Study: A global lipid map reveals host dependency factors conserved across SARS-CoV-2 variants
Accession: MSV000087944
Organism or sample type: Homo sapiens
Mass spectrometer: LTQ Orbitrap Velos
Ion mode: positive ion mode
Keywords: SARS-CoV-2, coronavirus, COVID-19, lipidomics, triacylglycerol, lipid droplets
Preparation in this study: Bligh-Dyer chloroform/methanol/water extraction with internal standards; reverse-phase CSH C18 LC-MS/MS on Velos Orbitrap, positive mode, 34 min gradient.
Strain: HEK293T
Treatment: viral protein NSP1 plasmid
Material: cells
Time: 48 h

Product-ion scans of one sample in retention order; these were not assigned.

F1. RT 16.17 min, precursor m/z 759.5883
701.549; 100 | 700.565; 19 | 697.563; 16 | 574.650; 15 | 572.726; 15 | 741.648; 12 | 573.678; 11 | 709.653; 8 | 699.514; 5 | 716.688; 4 | 698.558; 4 | 618.493; 3 | 571.447; 3 | 281.158; 3

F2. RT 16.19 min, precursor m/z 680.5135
184.074; 100 | 185.077; 29 | 186.078; 15

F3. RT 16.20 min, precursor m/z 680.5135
184.012; 100 | 185.032; 27 | 186.026; 12 | 662.360; 5 | 663.494; 2

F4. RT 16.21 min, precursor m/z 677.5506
184.074; 100 | 185.077; 31 | 186.078; 12

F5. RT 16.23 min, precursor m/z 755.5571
570.549; 100 | 184.074; 70 | 185.077; 11 | 225.221; 10 | 272.297; 8 | 638.455; 7 | 299.258; 6 | 514.461; 5 | 755.562; 5 | 95.086; 5 | 359.329; 4 | 346.333; 4 | 135.116; 3 | 121.101; 3

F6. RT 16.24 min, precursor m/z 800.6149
617.454; 100 | 713.492; 87 | 712.490; 66 | 146.982; 62 | 595.473; 17 | 741.450; 16 | 460.252; 11 | 470.264; 10 | 461.254; 9 | 184.074; 7 | 142.948; 7 | 471.267; 6 | 459.250; 6 | 423.189; 4

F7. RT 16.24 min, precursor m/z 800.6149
741.523; 100 | 712.554; 70 | 713.545; 50 | 617.540; 15 | 740.847; 13 | 460.288; 11 | 461.275; 10 | 459.249; 5 | 781.595; 3 | 462.307; 2 | 742.246; 2

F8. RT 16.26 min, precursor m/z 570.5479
272.310; 100 | 225.149; 46 | 254.271; 20 | 496.562; 13 | 328.355; 12 | 149.159; 9 | 135.081; 8 | 121.114; 5 | 123.113; 5 | 172.215; 5 | 137.153; 4 | 514.621; 3 | 163.202; 3 | 125.133; 2

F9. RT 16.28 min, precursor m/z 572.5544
273.262; 100 | 272.272; 95 | 225.174; 46 | 226.158; 40 | 274.246; 21 | 255.230; 20 | 254.288; 19 | 497.534; 19 | 135.040; 14 | 329.330; 12 | 149.137; 9 | 123.051; 8 | 328.345; 8 | 137.051; 7

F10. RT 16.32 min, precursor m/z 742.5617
683.398; 100 | 183.975; 84 | 570.634; 24 | 724.660; 10 | 723.966; 5 | 686.992; 4 | 618.593; 4 | 606.474; 3 | 725.663; 3 | 569.521; 3 | 379.183; 3 | 601.587; 3 | 684.412; 3 | 605.710; 3

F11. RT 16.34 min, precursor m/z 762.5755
184.074; 100 | 195.003; 34 | 562.504; 7 | 590.519; 7 | 568.537; 7 | 473.435; 6 | 352.096; 6 | 570.554; 5 | 126.160; 5 | 564.748; 5 | 393.240; 5 | 153.957; 5 | 330.328; 5 | 349.325; 5

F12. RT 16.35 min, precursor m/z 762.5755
704.591; 100 | 577.534; 42 | 621.549; 35 | 184.113; 33 | 568.799; 10 | 590.588; 9 | 743.622; 8 | 703.263; 8 | 550.492; 7 | 505.171; 6 | 452.412; 6 | 576.472; 6 | 538.737; 5 | 194.967; 4
